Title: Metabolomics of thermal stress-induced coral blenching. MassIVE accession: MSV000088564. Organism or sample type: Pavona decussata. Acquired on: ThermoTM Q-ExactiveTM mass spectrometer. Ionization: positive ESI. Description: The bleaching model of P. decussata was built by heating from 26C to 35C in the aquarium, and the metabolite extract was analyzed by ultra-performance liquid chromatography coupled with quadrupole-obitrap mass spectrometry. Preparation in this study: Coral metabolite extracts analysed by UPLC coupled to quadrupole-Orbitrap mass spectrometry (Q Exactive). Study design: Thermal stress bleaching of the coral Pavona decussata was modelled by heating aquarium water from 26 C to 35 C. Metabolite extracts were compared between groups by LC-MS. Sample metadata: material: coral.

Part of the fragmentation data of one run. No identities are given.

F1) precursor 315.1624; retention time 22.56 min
315.1626 100
56.9654 1

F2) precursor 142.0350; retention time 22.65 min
128.0193 100
100.0246 52
105.0035 45
113.9639 45
131.9742 37
118.0350 31
72.9376 31
113.0191 22
123.0139 19
90.9481 18
84.9600 14
127.0347 13
86.9930 12
56.9429 10
119.0190 9
129.0204 6
110.0089 6
82.0143 6

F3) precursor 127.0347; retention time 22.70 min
84.9600 100
113.0191 52
102.9705 28
127.0345 20
99.0035 14
120.9809 13
56.9654 9
116.9719 6
85.9634 5
105.0034 5
109.1014 4
97.0077 4
81.0702 4
57.9354 4
100.0246 3

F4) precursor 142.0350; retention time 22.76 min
128.0193 100
105.0035 51
113.9638 50
100.0246 49
131.9742 40
118.0350 32
72.9376 25
113.0191 21
84.9600 21
123.0139 17
90.9481 16
119.0190 13
127.0347 12
86.9930 12
56.9428 10
129.0203 8
110.0090 6
102.9705 5

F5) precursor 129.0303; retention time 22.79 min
115.0148 100
113.0191 32
127.0346 27
69.0704 12
129.0302 6
88.9528 5
105.0034 5
116.9720 5
55.0549 4
83.0859 4
99.0036 4

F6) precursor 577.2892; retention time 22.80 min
531.2841 100
293.0543 81
177.0070 41
158.9966 35
355.2156 27
331.2157 25
64.9908 22
275.0439 22
199.0278 18
219.0174 17
313.2050 16
311.0655 15
237.0282 13
532.2874 13
203.0231 10
475.2570 10
217.0383 8
191.0229 8

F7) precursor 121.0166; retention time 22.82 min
88.9530 100
107.0011 39
106.9636 24
84.9601 23
106.0042 21
60.9583 14
111.0233 14
121.0162 9
88.9906 8
97.0078 7
93.0702 6
70.9802 4
104.9480 4
91.0545 4

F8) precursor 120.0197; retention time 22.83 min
105.0035 100
88.9529 34
106.0042 31
91.0545 24
86.9930 23
107.0009 16
106.9634 11
84.9601 11
120.0203 10
68.9826 8
86.9642 6
86.9562 6
87.9562 5
91.0243 4
102.9707 4
56.9654 4
60.9583 4
88.9904 4

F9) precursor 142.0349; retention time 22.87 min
128.0192 100
100.0246 51
113.9638 49
105.0035 49
131.9742 37
118.0350 31
72.9375 28
113.0190 20
84.9600 19
123.0139 17
90.9480 17
86.9930 13
127.0346 12
56.9428 11
119.0189 11
110.0087 8
129.0205 6
108.9584 5

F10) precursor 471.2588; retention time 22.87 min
351.2168 100
369.2275 70
161.0295 23
352.2188 17
370.2300 11
425.2532 8
387.2355 5
471.2575 3
66.9337 3

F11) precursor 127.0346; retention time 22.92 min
84.9601 100
113.0191 47
102.9705 27
127.0346 19
120.9809 14
99.0035 11
56.9654 9
105.0036 6
116.9722 5
109.1012 5
100.0248 4
85.9633 4
97.0079 3
81.0703 3

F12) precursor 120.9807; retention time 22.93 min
88.9529 100
107.0011 47
106.9634 21
84.9601 19
106.0044 18
111.0236 15
60.9583 13
97.0081 8
88.9906 8
107.0525 5
57.9353 5
93.0704 4
102.9700 4
70.9805 4
67.0683 3
79.0068 3
58.9297 3
65.0118 3

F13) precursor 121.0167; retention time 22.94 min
88.9530 100
107.0011 41
106.9633 26
84.9601 18
106.0042 18
60.9582 15
97.0078 12
111.0235 12
121.0166 10
88.9907 9
93.0703 7
102.9703 4
87.9941 4
91.0545 4
107.0527 4

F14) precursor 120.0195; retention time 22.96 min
105.0035 100
88.9530 43
106.0043 29
91.0544 25
86.9931 22
107.0010 16
106.9634 11
84.9599 10
120.0202 10
68.9827 9
87.9939 8
86.9558 6
87.9559 5
92.0579 5
77.0087 5
60.9582 4
56.9654 4
86.9644 4

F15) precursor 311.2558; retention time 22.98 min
311.2567 100
57.0705 9
97.1015 8
69.0704 7
83.0857 6
81.0703 6
95.0857 5
85.1017 4
57.0343 4
109.1016 4
237.1124 3
71.0856 3
84.0898 3
121.1014 3
163.1050 3
67.0548 3
156.1838 3
112.8468 2

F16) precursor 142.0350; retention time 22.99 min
128.0192 100
113.9638 49
105.0035 48
100.0246 48
131.9742 37
118.0350 28
72.9375 28
113.0190 21
123.0139 16
90.9480 16
84.9600 15
119.0190 13
86.9930 12
127.0345 11
56.9428 9
110.0089 7
129.0200 7
108.9586 6

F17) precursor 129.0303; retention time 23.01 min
115.0147 100
113.0191 35
127.0345 27
69.0704 11
105.0034 7
88.9529 5
55.0548 4
129.0297 4
83.0859 4
116.9719 4
99.0033 3

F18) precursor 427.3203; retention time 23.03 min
409.3095 100
427.3257 64
391.2993 50
69.0704 35
95.0857 32
81.0702 27
121.1013 26
381.3144 23
109.1014 23
107.0859 21
123.1168 21
97.1013 20
83.0861 20
410.3122 18
147.1171 17
363.3053 16
133.1011 15
145.1011 15

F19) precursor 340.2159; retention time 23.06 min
340.2159 100
312.2210 50
330.2316 35
84.9601 26
313.1996 9
102.9706 7
294.2094 6
331.2155 5
177.1272 2
303.1828 2
120.9808 2
57.0704 2

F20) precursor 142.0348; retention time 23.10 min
128.0192 100
105.0034 55
100.0246 54
113.9639 43
131.9742 36
118.0350 33
113.0190 26
72.9375 25
123.0139 18
90.9480 17
84.9601 15
127.0345 14
86.9930 13
119.0190 12
129.0199 7
56.9427 7
137.0298 7
110.0090 6

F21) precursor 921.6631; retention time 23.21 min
104.1071 100
482.3602 75
483.3633 19
184.0731 7
105.1105 5
86.0967 3
484.3666 3

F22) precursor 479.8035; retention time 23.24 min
104.1072 100
266.2840 16
458.7889 12
435.2184 11
337.6587 10
284.2947 9
453.2278 6
184.0733 5
449.7815 5
457.7804 5
228.9783 4
65.0391 4
62.0607 4
60.0814 4
464.3506 4
86.0966 4
105.1107 4
479.8045 3

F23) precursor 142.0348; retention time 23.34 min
128.0192 100
100.0246 47
105.0034 46
113.9638 34
131.9742 33
118.0349 29
72.9375 23
113.0191 22
123.0138 16
84.9600 16
90.9479 14
86.9930 13
127.0346 12
119.0190 11
56.9428 8
110.0088 7
137.0292 6
82.0140 6

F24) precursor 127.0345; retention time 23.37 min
84.9600 100
113.0191 48
102.9705 27
127.0346 19
120.9808 14
99.0035 12
116.9720 8
56.9654 7
57.9354 5
85.9633 5
109.1013 5
105.0035 4
97.0076 3

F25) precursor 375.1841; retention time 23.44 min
375.1838 100
84.9601 30
102.9704 7
120.9808 2
315.1628 2
56.9654 1

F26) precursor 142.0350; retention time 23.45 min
128.0192 100
100.0246 54
105.0035 47
113.9637 39
131.9742 31
118.0350 29
113.0191 25
72.9375 20
84.9601 18
123.0138 16
127.0346 16
90.9480 14
86.9930 12
119.0190 12
56.9428 7
129.0201 7
102.9706 5
99.0034 5

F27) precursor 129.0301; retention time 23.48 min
115.0148 100
113.0191 32
127.0346 29
69.0704 13
129.0304 5
83.0860 4
99.0036 4
88.9529 4
105.0036 4
116.9719 4
55.0549 4

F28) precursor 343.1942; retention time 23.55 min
343.1942 100
56.9655 1

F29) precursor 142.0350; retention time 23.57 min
128.0192 100
100.0246 51
105.0035 49
113.9638 36
131.9742 31
118.0350 29
113.0190 24
84.9600 21
72.9375 19
123.0139 18
86.9930 14
127.0347 13
65.0355 13
90.9479 12
119.0190 11
56.9429 10
110.0086 6
129.0208 6

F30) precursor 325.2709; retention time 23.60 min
325.2714 100
293.2462 4
81.0702 4
95.0854 3
57.0705 3
121.1013 2
135.1163 2
83.0861 2
123.1171 2
85.1015 2
97.1015 2
102.0280 1
67.0549 1

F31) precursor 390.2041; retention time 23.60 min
343.1944 100
344.1979 42
361.2050 18
149.0233 17
362.2080 8
71.0859 5
57.0705 4
345.1994 4
89.0600 3

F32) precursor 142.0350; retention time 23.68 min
128.0192 100
100.0246 48
105.0035 46
113.9638 35
118.0350 34
131.9742 28
113.0191 24
72.9375 20
123.0139 18
127.0346 16
84.9600 15
86.9930 12
90.9480 11
119.0189 11
56.9428 9
129.0204 6
110.0087 6
137.0295 6

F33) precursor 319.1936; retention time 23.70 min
319.1944 100
84.9587 3
56.9645 1
82.0045 1
57.0697 1
110.9760 1
305.0141 1
273.0726 1
254.0308 1
56.9669 1
196.0953 1
251.0334 1

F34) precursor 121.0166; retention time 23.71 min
88.9529 100
107.0011 44
106.9634 28
106.0041 24
84.9601 18
111.0236 17
121.0167 13
60.9582 12
67.0265 11
88.9904 8
102.9705 8
97.0078 7
93.0702 7
70.9803 5
104.9485 5
93.0218 3

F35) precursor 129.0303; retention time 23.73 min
115.0147 100
113.0191 34
127.0346 28
69.0703 11
129.0301 5
88.9529 5
105.0035 5
99.0035 5
55.0548 4
83.0858 4
116.9721 3
100.0247 3

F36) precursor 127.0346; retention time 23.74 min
84.9601 100
113.0191 45
102.9705 29
127.0346 19
120.9810 17
99.0035 10
56.9654 9
116.9721 6
85.9634 5
109.1013 4
97.0079 4
57.9354 4
105.0034 3
111.0233 3

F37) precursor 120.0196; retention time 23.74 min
105.0035 100
88.9529 46
106.0043 31
86.9931 26
91.0545 25
107.0012 16
84.9601 12
106.9636 9
120.0201 7
68.9827 7
86.9562 7
111.0235 6
60.9583 5
102.9705 5
87.9564 5
87.9941 4
88.9904 4
97.0079 3

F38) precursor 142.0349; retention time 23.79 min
128.0192 100
100.0245 50
105.0035 47
113.9638 32
118.0350 30
131.9742 27
84.9600 23
113.0191 21
72.9375 21
123.0138 18
86.9931 13
90.9480 13
127.0346 13
119.0190 10
56.9428 8
102.9704 6
129.0200 6
110.0088 5

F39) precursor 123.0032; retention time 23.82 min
99.0035 100
113.0191 93
97.0078 36
111.0234 19
81.0703 8
79.0547 5
58.9540 4
78.9973 4
117.0140 3

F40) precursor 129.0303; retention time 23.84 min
115.0146 100
113.0190 34
127.0345 24
69.0703 10
105.0035 6
129.0299 5
88.9529 5
99.0034 4
83.0859 4
116.9718 4
55.0548 3

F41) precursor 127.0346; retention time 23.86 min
84.9601 100
113.0191 52
102.9705 27
127.0345 21
120.9809 14
99.0036 14
56.9654 9
116.9722 6
105.0034 5
85.9635 5
109.1017 5
100.0247 3
111.0235 3
97.0080 3

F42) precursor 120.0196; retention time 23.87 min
105.0035 100
88.9529 38
106.0042 35
91.0545 27
86.9931 23
107.0010 15
84.9598 11
106.9632 11
68.9825 9
120.0199 7
91.0244 7
87.9938 7
86.9560 5
60.9582 5
109.0345 5
92.0581 4
77.0089 4
69.9832 4

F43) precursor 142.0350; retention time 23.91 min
128.0192 100
105.0034 50
100.0245 47
113.9638 32
118.0349 31
131.9741 26
113.0190 24
72.9375 19
123.0140 17
127.0345 13
84.9601 13
86.9929 13
119.0190 13
90.9479 11
56.9428 7
137.0294 7
129.0203 6
110.0087 6

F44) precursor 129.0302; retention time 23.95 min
115.0146 100
113.0190 32
127.0345 26
69.0703 9
129.0299 5
88.9527 5
105.0035 4
83.0858 4
55.0548 4
99.0034 3
116.9720 3

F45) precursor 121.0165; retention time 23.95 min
88.9529 100
107.0011 44
106.9634 29
106.0043 20
84.9601 19
60.9582 16
111.0236 14
121.0166 12
97.0081 8
88.9906 7
56.9654 6
104.9482 6
87.9938 5
93.0702 5
102.9706 5
75.9455 4
79.0545 4
105.0034 3

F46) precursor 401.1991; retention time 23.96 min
401.1995 100
84.9601 24
102.9705 6
341.1786 2
120.9810 2
56.9653 1
355.1927 1

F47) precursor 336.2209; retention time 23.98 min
178.1007 100
187.1060 26
171.0929 9
56.9654 6
81.0702 6
93.0701 5
67.0546 4
95.0858 4
119.0856 4
91.0545 4
70.9808 3

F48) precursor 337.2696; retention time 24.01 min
178.1008 100
187.1061 24
337.2714 12
56.9654 11
171.0930 11
179.1041 5
180.0976 4
70.9809 4
81.0704 3
95.0858 3

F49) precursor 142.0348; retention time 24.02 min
128.0193 100
100.0246 51
105.0035 50
113.9639 35
118.0350 30
131.9742 26
113.0191 23
72.9376 20
123.0139 19
84.9601 17
127.0347 17
86.9931 13
119.0192 12
90.9481 11
56.9429 7
110.0090 6
82.0142 5
137.0294 5

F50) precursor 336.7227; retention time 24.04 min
178.1006 100
187.1059 25
171.0928 7
56.9654 6
65.0727 6
65.0766 4
95.0858 3
81.0702 3
91.0547 3
93.0701 3

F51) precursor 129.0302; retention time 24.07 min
115.0148 100
113.0191 33
127.0346 26
69.0704 9
105.0037 5
129.0300 5
116.9721 4
88.9530 4
83.0859 3
99.0037 3

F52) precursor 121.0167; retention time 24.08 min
88.9529 100
107.0009 43
106.9634 28
106.0041 18
84.9601 16
111.0235 14
60.9582 12
121.0164 11
97.0077 9
88.9906 6
93.0701 5
70.9802 5
104.9481 4
79.0549 4
78.0926 4

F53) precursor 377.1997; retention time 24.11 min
377.1997 100
84.9601 27
102.9705 7
120.9809 2
317.1804 1

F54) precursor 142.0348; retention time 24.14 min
128.0192 100
100.0245 54
105.0035 45
118.0350 31
113.9638 29
113.0190 26
131.9742 26
84.9600 18
72.9375 18
127.0345 15
123.0139 15
119.0190 13
86.9931 12
90.9481 11
129.0202 8
56.9428 7
110.0087 6
137.0294 6

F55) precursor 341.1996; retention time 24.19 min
331.2152 100
313.2047 98
295.1935 17
332.2185 13
314.2082 12

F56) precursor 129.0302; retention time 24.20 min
115.0147 100
113.0191 31
127.0345 27
69.0704 10
99.0037 5
129.0299 5
55.0548 5
83.0858 4
105.0036 4
88.9530 3
118.9671 3

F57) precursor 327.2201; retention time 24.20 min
313.2048 100
295.1937 20
314.2083 12
62.0605 4
84.9599 3

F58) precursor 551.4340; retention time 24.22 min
331.2154 100
313.2048 90
295.1937 16
332.2191 7
314.2082 7

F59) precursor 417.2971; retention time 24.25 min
417.2968 100
385.2712 48
386.2750 7
275.1743 5
284.1796 3
387.2859 3
184.0735 2
292.6830 2
104.1073 2
57.0705 2

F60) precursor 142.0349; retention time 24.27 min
128.0193 100
100.0246 50
105.0035 49
113.9639 36
118.0350 29
113.0191 28
131.9743 27
123.0138 19
72.9376 18
84.9601 18
86.9931 15
127.0345 13
90.9480 12
119.0191 9
129.0201 8
56.9428 7
110.0088 6
102.9704 6
